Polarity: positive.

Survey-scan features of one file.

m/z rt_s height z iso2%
112.015 387 3.9e1 - -
111.982 398 3.9e1 - -
102.013 403 5.0e1 - -
154.985 404 4.6e1 - -
182.979 406 3.4e1 - -
154.989 407 4.5e1 - -
149.951 409 4.2e1 - -
169.973 410 3.1e1 - -
182.972 415 3.8e1 - -
111.981 415 3.8e1 - -
130.965 417 1.0e2 1 -
186.954 418 9.4e1 - -
154.986 418 5.0e1 - -
110.016 418 4.8e1 - -
171.989 424 3.2e1 - -
154.987 428 4.1e1 - -
169.976 428 3.0e1 - -
149.954 430 4.0e1 - -
102.014 431 4.6e1 - -
128.950 432 1.0e2 1 -
102.012 438 5.3e1 - -
186.956 445 9.0e1 - -
111.984 447 4.2e1 - -
154.981 449 4.0e1 - -
154.987 451 4.4e1 - -
186.954 452 9.5e1 - -
115.963 453 3.2e1 - -
154.986 457 5.1e1 - -
171.986 459 3.1e1 - -
182.972 463 3.8e1 - -
159.960 466 3.4e1 - -
159.964 469 3.4e1 - -
169.976 472 3.1e1 - -
154.988 473 4.4e1 - -
110.019 477 4.5e1 - -
171.991 477 3.5e1 - -
141.960 479 6.3e1 - -
115.964 486 3.4e1 - -
149.951 486 4.6e1 - -
169.977 487 3.3e1 - -
139.983 490 3.1e1 - -
182.974 490 3.5e1 - -
228.193 492 5.3e1 - -
149.950 492 4.4e1 - -
156.965 492 3.1e1 - -
141.958 493 6.2e1 - -
111.982 495 4.7e1 - -
149.953 499 4.5e1 - -
171.988 499 3.2e1 - -
228.192 500 3.8e1 - -
169.975 500 3.4e1 - -
154.989 502 4.4e1 - -
154.988 509 4.4e1 - -
139.985 512 3.5e1 - -
102.012 518 4.7e1 - -
169.977 518 3.5e1 - -
154.989 520 4.5e1 - -
130.006 521 8.4e1 - -
158.001 523 1.2e2 - -
186.955 528 9.7e1 - -
149.952 529 4.6e1 - -
154.989 529 4.1e1 - -
171.991 529 3.2e1 - -
141.958 530 7.2e1 - -
169.976 530 4.1e1 - -
151.950 530 3.0e1 - -
159.967 533 3.3e1 - -
267.119 534 1.1e2 - -
432.231 535 1.2e2 - -
790.368 535 1.1e2 1 -
474.240 535 1.1e2 1 9
409.154 535 7.5e1 - -
281.098 535 6.3e1 - -
121.063 535 1.0e2 - -
486.090 535 7.0e1 - -
405.207 535 5.6e1 - -
369.162 535 4.6e1 - -
488.260 536 4.2e1 - -
419.222 536 8.8e1 - -
425.129 537 5.8e1 - -
466.214 537 6.8e1 - -
149.951 539 4.8e1 - -
791.383 541 3.2e1 - -
433.236 542 3.2e1 - -
141.959 542 6.0e1 - -
128.949 544 7.8e1 - -
425.126 545 3.6e1 1 -
111.981 546 4.3e1 - -
102.014 547 3.7e1 - -
487.088 548 3.2e1 - -
466.220 553 3.7e1 - -
409.158 554 5.4e1 - -
128.950 554 7.9e1 - -
102.010 554 3.4e1 - -
141.958 555 7.6e1 - -
389.177 555 3.6e1 - -
466.213 556 3.0e1 - -
141.960 556 5.0e1 - -
486.084 556 3.1e1 - -
154.987 559 4.8e1 - -
267.116 560 5.1e1 - -
141.957 561 5.4e1 1 -
130.007 561 7.1e1 - -
419.223 562 5.7e1 - -
409.153 562 4.2e1 - -
102.013 562 3.2e1 - -
169.976 562 3.1e1 - -
404.203 564 6.5e1 - -
267.121 565 6.0e1 - -
102.017 568 3.6e1 - -
141.959 569 6.5e1 - -
154.986 571 4.5e1 - -
151.950 572 3.7e1 - -
102.012 572 3.6e1 - -
111.982 574 4.2e1 - -
242.283 575 3.8e1 - -
186.955 576 9.0e1 - -
169.972 577 3.1e1 - -
139.986 578 3.6e1 - -
154.987 578 4.9e1 - -
141.959 583 6.2e1 - -
184.980 583 3.1e1 - -
130.007 585 7.8e1 - -
154.984 587 5.1e1 - -
111.983 587 3.9e1 - -
242.280 589 3.5e1 - -
110.017 590 5.8e1 - -
151.949 591 3.8e1 - -
154.990 593 3.5e1 - -
130.967 597 6.3e1 - -
102.012 599 3.6e1 - -
184.980 600 3.6e1 - -
191.177 600 4.6e1 - -
154.986 602 5.1e1 - -
186.956 603 9.3e1 - -
346.289 603 8.6e1 1 -
135.115 603 4.6e1 - -
337.229 604 4.2e1 - -
139.985 605 3.3e1 - -
376.301 607 3.2e1 1 -
151.950 607 3.6e1 - -
381.256 608 3.4e1 - -
153.948 609 3.1e1 - -
376.296 609 3.1e1 - -
337.232 613 3.2e1 - -
151.949 615 3.5e1 - -
111.981 615 3.2e1 - -
368.297 616 3.1e1 - -
354.278 617 5.1e1 1 -
390.320 617 3.7e1 - -
354.279 618 6.4e1 - -
154.990 619 3.8e1 - -
390.312 620 4.3e1 - -
102.014 620 3.7e1 - -
149.954 622 6.8e1 - -
169.976 626 3.2e1 - -
346.293 628 4.8e1 - -
141.957 631 6.4e1 - -
354.282 631 5.6e1 - -
390.317 631 4.8e1 - -
111.518 632 3.1e1 - -
184.985 635 3.4e1 1 -
153.953 635 3.2e1 - -
154.989 636 3.7e1 - -
186.956 639 8.3e1 - -
102.014 644 3.7e1 - -
110.016 646 6.0e1 - -
111.982 646 3.4e1 - -
368.295 647 3.6e1 - -
149.952 650 8.1e1 - -
151.949 650 4.0e1 - -
101.070 652 3.3e1 - -
154.987 653 4.4e1 - -
139.986 654 4.4e1 - -
141.960 655 6.5e1 - -
186.956 660 6.9e1 - -
115.964 660 3.2e1 - -
141.956 662 5.5e1 - -
154.986 662 3.6e1 - -
184.982 664 3.9e1 - -
153.949 664 3.5e1 - -
186.958 669 6.7e1 - -
151.949 669 4.7e1 - -
154.986 669 3.3e1 - -
154.989 672 3.6e1 - -
141.962 673 7.0e1 - -
184.980 673 3.7e1 - -
186.955 674 6.4e1 - -
149.953 675 6.4e1 - -
128.950 675 5.1e1 - -
115.963 676 3.5e1 - -
149.950 677 5.7e1 - -
335.271 678 3.1e1 - -
139.986 682 5.5e1 - -
153.952 683 3.7e1 - -
151.948 683 4.1e1 - -
154.986 686 3.6e1 - -
149.949 686 6.2e1 - -
184.981 687 3.7e1 - -
186.959 688 5.7e1 - -
101.067 691 3.4e1 - -
154.985 691 3.8e1 - -
153.949 695 4.2e1 - -
128.953 695 4.1e1 - -
110.015 697 4.6e1 - -
335.274 698 3.6e1 - -
102.016 698 3.3e1 - -
186.959 699 6.4e1 - -
335.271 700 3.7e1 - -
139.985 700 5.5e1 - -
184.982 702 4.6e1 - -
151.951 702 3.9e1 - -
616.462 703 3.5e1 - -
485.376 706 3.9e1 - -
498.394 706 3.8e1 - -
115.964 707 3.6e1 - -
154.986 707 3.6e1 - -
616.446 708 5.1e1 - -
366.310 708 5.4e1 - -
149.952 709 7.3e1 - -
186.961 709 6.2e1 - -
616.454 710 4.3e1 1 -
128.951 710 3.6e1 - -
423.322 710 3.3e1 - -
366.313 711 4.7e1 1 -
291.246 711 3.1e1 - -
335.272 712 6.2e1 - -
572.426 712 7.7e1 - -
485.383 712 3.6e1 - -
182.964 713 5.0e1 - -
528.402 713 9.5e1 - -
153.948 713 3.7e1 - -
498.387 714 4.2e1 1 -
158.958 715 9.6e1 - -
103.504 715 4.8e1 - -
401.281 716 4.2e1 - -
380.317 716 3.3e1 - -
335.268 716 5.9e1 - -
410.336 716 5.1e1 - -
379.301 716 4.3e1 - -
542.420 716 3.7e1 - -
141.979 717 3.3e1 - -
149.951 718 7.3e1 - -
130.966 718 3.8e1 - -
454.361 719 5.3e1 1 -
529.404 720 3.9e1 - -
186.958 721 5.2e1 - -
440.350 722 1.0e2 - -
184.981 722 4.7e1 - -
467.359 722 3.6e1 - -
141.957 723 5.5e1 - -
335.276 723 6.0e1 - -
379.294 723 5.0e1 - -
498.389 725 5.5e1 - -
572.431 725 6.8e1 - -
366.312 725 4.6e1 - -
529.406 725 4.2e1 - -
410.341 726 6.1e1 - -
158.002 727 7.0e1 - -
542.413 727 4.5e1 - -
184.979 728 4.7e1 - -
186.959 728 5.2e1 - -
485.382 728 4.3e1 - -
153.952 729 3.9e1 - -
335.271 730 5.8e1 - -
366.308 730 4.6e1 - -
140.994 731 3.3e1 - -
121.958 732 3.5e1 - -
586.444 732 3.4e1 - -
445.301 732 3.1e1 - -
512.410 732 3.0e1 - -
528.398 733 1.2e2 - -
498.391 733 6.2e1 - -
130.963 733 3.1e1 - -
485.374 733 3.7e1 - -
454.369 734 6.6e1 - -
153.949 734 3.6e1 - -
184.984 735 5.4e1 - -
529.405 735 4.2e1 - -
572.425 736 7.8e1 - -
616.453 736 4.5e1 - -
512.401 736 3.4e1 - -
445.308 736 3.1e1 - -
423.325 737 5.0e1 - -
454.363 737 7.0e1 - -
380.320 737 5.0e1 - -
485.379 737 4.4e1 - -
336.282 737 3.0e1 - -
410.339 738 6.7e1 - -
366.309 738 4.3e1 - -
401.282 738 4.3e1 - -
498.386 738 5.9e1 - -
445.303 738 3.8e1 - -
441.354 739 3.9e1 - -
484.375 739 1.4e2 - -
379.300 739 6.9e1 - -
440.349 740 1.2e2 - -
184.980 741 6.0e1 - -
141.958 741 5.8e1 - -
182.957 741 4.3e1 - -
335.273 741 6.7e1 - -
366.314 741 5.3e1 - -
401.275 743 4.6e1 - -
279.155 743 3.3e1 - -
113.962 744 4.7e1 - -
424.352 744 3.4e1 - -
184.982 744 6.8e1 - -
600.454 744 3.5e1 - -
512.407 745 3.6e1 - -
143.959 746 3.9e1 - -
115.963 746 3.7e1 - -
182.952 746 3.8e1 - -
154.975 746 3.7e1 - -
380.319 747 3.8e1 - -
468.379 747 3.7e1 - -
182.960 748 5.0e1 - -
556.427 750 4.9e1 - -
379.299 750 3.1e1 - -
158.962 751 7.4e1 1 -
468.370 751 3.8e1 - -
151.949 752 5.2e1 - -
121.958 753 3.2e1 - -
279.156 755 3.8e1 - -
335.275 757 3.4e1 - -
396.333 757 3.4e1 - -
143.961 757 3.2e1 - -
600.460 758 3.6e1 - -
484.377 759 6.8e1 - -
410.337 759 3.7e1 - -
556.432 759 4.4e1 1 -
153.952 759 3.5e1 - -
468.375 760 4.2e1 - -
182.963 760 5.6e1 - -
380.320 761 4.7e1 - -
396.329 761 4.4e1 - -
572.431 762 3.2e1 - -
410.343 762 3.9e1 - -
335.270 763 4.4e1 - -
484.382 763 6.1e1 - -
528.406 763 4.5e1 - -
153.950 763 4.5e1 - -
498.393 763 3.2e1 - -
600.449 764 3.4e1 - -
186.964 765 6.1e1 - -
279.156 765 4.2e1 - -
424.355 765 3.9e1 - -
141.983 765 3.9e1 - -
572.419 765 3.2e1 - -
335.275 766 3.8e1 - -
140.991 766 3.8e1 - -
424.348 766 3.5e1 - -
130.006 767 4.1e1 - -
556.423 768 4.8e1 - -
184.983 769 7.1e1 - -
141.958 769 5.8e1 - -
113.961 769 4.6e1 - -
279.156 769 3.7e1 - -
205.079 769 3.3e1 - -
149.021 770 1.1e2 - -
484.370 770 5.9e1 - -
512.409 770 5.0e1 - -
468.371 770 4.6e1 - -
101.069 770 4.5e1 - -
512.401 770 4.9e1 - -
141.980 770 3.6e1 - -
380.318 770 3.1e1 - -
279.151 771 3.8e1 - -
600.453 772 3.3e1 - -
130.009 772 3.2e1 - -
440.354 773 4.8e1 - -
556.418 774 4.4e1 - -
151.946 775 5.3e1 - -
572.432 775 4.1e1 - -
498.395 775 3.9e1 - -
556.428 775 5.3e1 - -
396.333 775 3.9e1 - -
528.402 776 5.3e1 - -
165.983 776 3.6e1 - -
410.344 776 4.3e1 - -
182.960 777 6.3e1 1 -
468.369 778 5.0e1 - -
141.956 778 3.3e1 - -
484.378 779 5.5e1 - -
113.013 779 3.1e1 - -
440.347 779 5.1e1 - -
223.984 780 3.9e1 - -
141.981 781 4.3e1 - -
184.984 781 7.8e1 - -
103.504 781 5.1e1 - -
153.949 781 5.0e1 - -
468.385 782 3.7e1 - -
484.372 782 5.5e1 - -
151.950 782 5.4e1 - -
396.329 782 4.7e1 - -
614.465 782 3.7e1 - -
139.922 782 3.1e1 - -
141.958 783 3.9e1 - -
158.961 785 5.8e1 - -
600.446 785 3.1e1 - -
335.270 786 3.6e1 - -
